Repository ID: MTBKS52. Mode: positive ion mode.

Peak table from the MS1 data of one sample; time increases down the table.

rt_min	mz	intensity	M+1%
14.73	591.546	1.6e1	-
14.73	649.637	1.3e1	-
14.74	140.995	6.2e1	-
14.74	508.482	4.1e1	50
14.74	245.880	2.7e1	-
14.74	662.658	2.4e1	-
14.74	456.449	2.2e1	-
14.74	634.608	1.9e1	-
14.74	505.249	1.9e1	-
14.74	442.438	1.8e1	-
14.74	158.963	1.8e1	-
14.74	244.888	1.6e1	-
14.74	621.586	1.2e1	-
14.74	652.687	1.2e1	-
14.75	522.503	4.7e1	-
14.75	616.564	2.0e1	-
14.75	586.533	1.9e1	47
14.75	664.661	1.6e1	-
14.76	496.487	3.4e1	-
14.76	574.530	3.1e1	-
14.76	466.434	2.6e1	-
14.76	495.469	1.4e1	-
14.76	545.492	1.1e1	-
14.76	465.261	2.4e1	-
14.76	647.607	1.6e1	-
14.76	698.632	1.0e1	-
14.77	532.486	3.5e1	-
14.77	560.515	2.6e1	-
14.77	661.637	1.4e1	-
14.77	486.501	1.2e1	-
14.77	499.484	1.1e1	-
14.77	252.865	1.0e1	-
14.78	506.459	3.9e1	54
14.78	590.555	3.3e1	-
14.78	589.559	1.8e1	-
14.78	165.993	1.8e1	-
14.78	505.462	1.7e1	-
14.79	572.514	2.9e1	-
14.79	241.883	2.4e1	-
14.79	607.588	2.0e1	-
14.79	586.527	1.7e1	-
14.79	575.533	1.3e1	-
14.79	258.892	1.0e1	-
14.80	520.476	5.2e1	-
14.80	550.526	4.1e1	-
14.80	608.601	3.8e1	-
14.80	518.468	3.1e1	-
14.80	224.990	1.2e1	-
14.81	564.549	4.1e1	-
14.81	245.885	2.7e1	-
14.81	610.622	2.4e1	-
14.81	144.978	1.9e1	-
14.81	137.961	1.8e1	-
14.81	513.519	1.4e1	-
14.81	457.319	1.2e1	-
14.82	506.472	3.3e1	-
14.82	600.558	2.0e1	-
14.82	495.478	1.5e1	-
14.82	284.910	2.8e1	-
14.82	642.591	2.1e1	-
14.82	447.253	2.1e1	-
14.82	556.474	1.5e1	-
14.82	716.707	1.2e1	-
14.83	508.488	5.0e1	41
14.83	496.479	4.9e1	-
14.83	592.569	4.5e1	-
14.83	482.475	4.3e1	-
14.83	638.651	2.4e1	-
14.83	644.596	2.3e1	-
14.83	442.447	1.2e1	-
14.84	566.560	5.5e1	-
14.84	620.609	3.1e1	-
14.84	507.469	2.0e1	-
14.84	286.900	1.9e1	-
14.84	647.626	1.4e1	-
14.84	598.611	1.2e1	-
14.85	243.884	6.9e1	-
14.85	223.989	5.4e1	-
14.85	562.525	3.8e1	-
14.85	558.506	2.9e1	-
14.85	598.514	1.0e1	-
14.86	538.529	4.5e1	-
14.86	560.520	3.6e1	-
14.86	544.484	3.0e1	-
14.86	490.432	2.2e1	-
14.86	110.018	2.0e1	-
14.86	486.492	1.5e1	-
14.86	542.474	1.5e1	-
14.86	185.990	9.8e0	-
14.87	604.578	3.8e1	-
14.87	493.449	1.7e1	-
14.87	568.574	3.4e1	-
14.87	535.499	2.5e1	-
14.87	158.969	1.9e1	-
14.87	502.437	1.7e1	-
14.87	605.570	1.7e1	-
14.87	589.546	1.3e1	-
14.87	673.650	1.2e1	-
14.88	498.497	3.5e1	-
14.88	481.460	2.1e1	-
14.88	438.414	1.3e1	-
14.89	594.589	5.1e1	-
14.89	492.455	3.4e1	-
14.89	466.442	2.8e1	-
14.89	537.509	2.4e1	-
14.89	628.570	2.3e1	-
14.89	183.955	1.4e1	-
14.90	506.461	4.5e1	-
14.90	611.636	2.1e1	-
14.90	593.568	2.1e1	-
14.90	178.990	1.5e1	-
14.90	465.255	1.4e1	-
14.90	154.967	1.2e1	-
14.91	511.500	2.4e1	-
14.91	623.617	2.1e1	-
14.91	464.425	1.8e1	-
14.91	675.668	1.5e1	-
14.92	245.882	4.1e1	-
14.92	588.534	3.2e1	-
14.92	593.582	2.4e1	-
14.92	607.595	2.3e1	-
14.92	663.665	2.1e1	-
14.92	456.450	2.0e1	-
14.92	513.520	1.9e1	-
14.92	100.955	1.2e1	-
14.93	480.452	4.8e1	-
14.93	145.955	4.5e1	-
14.93	580.571	4.4e1	-
14.93	525.513	2.4e1	-
14.93	664.678	2.3e1	-
14.93	678.686	2.1e1	-
14.93	547.493	2.1e1	-
14.93	656.598	1.9e1	-
14.93	647.634	1.5e1	-
14.93	632.608	3.6e1	-
14.93	487.362	1.3e1	-
14.93	467.435	1.2e1	-
14.94	622.622	3.7e1	-
14.94	602.566	3.2e1	-
14.94	646.617	2.9e1	-
14.94	598.583	2.1e1	-
14.94	570.587	1.7e1	-
14.94	686.632	1.5e1	-
14.94	113.516	1.0e1	-
14.95	520.485	5.8e1	-
14.95	630.601	3.8e1	-
14.95	523.495	3.5e1	-
14.95	284.912	3.4e1	-
14.95	144.980	3.4e1	-
14.95	621.610	2.3e1	-
14.95	591.562	2.3e1	-
14.95	619.602	1.8e1	-
14.95	559.494	1.5e1	-
14.96	549.513	2.9e1	-
14.96	478.438	2.3e1	-
14.96	241.888	2.3e1	-
14.97	518.472	3.6e1	-
14.97	137.965	2.0e1	-
14.97	666.677	1.9e1	-
14.98	484.482	2.5e1	-
14.98	110.021	2.5e1	-
14.98	676.675	2.1e1	-
14.98	603.405	2.0e1	-
14.98	606.586	6.1e1	-
14.98	688.661	1.9e1	-
14.98	485.485	1.9e1	-
14.99	112.517	6.8e1	-
14.99	578.556	4.9e1	-
14.99	532.486	4.2e1	-
14.99	504.448	3.5e1	-
14.99	660.632	3.0e1	-
14.99	551.526	2.8e1	-
14.99	565.548	2.4e1	-
14.99	547.500	2.1e1	-
14.99	704.656	1.6e1	-
14.99	476.420	1.3e1	-
14.99	680.708	1.1e1	-
15.00	572.510	2.7e1	-
15.00	661.630	2.1e1	-
15.00	653.695	1.2e1	-
15.00	111.860	1.0e1	-
15.01	567.563	3.6e1	-
15.01	563.535	2.2e1	-
15.01	117.960	1.8e1	-
15.01	670.636	1.7e1	-
15.01	528.443	1.3e1	-
15.01	185.988	1.1e1	-
15.02	482.469	5.0e1	-
15.02	142.990	3.7e1	-
15.02	544.483	3.0e1	-
15.02	558.498	3.0e1	-
15.02	637.634	2.0e1	-
15.02	158.963	1.5e1	-
15.02	673.627	1.4e1	-
15.02	657.596	1.3e1	-
15.02	102.091	1.0e1	-
15.03	243.888	6.8e1	-
15.03	482.461	5.2e1	-
15.03	146.984	2.0e1	-
15.03	486.490	1.7e1	-
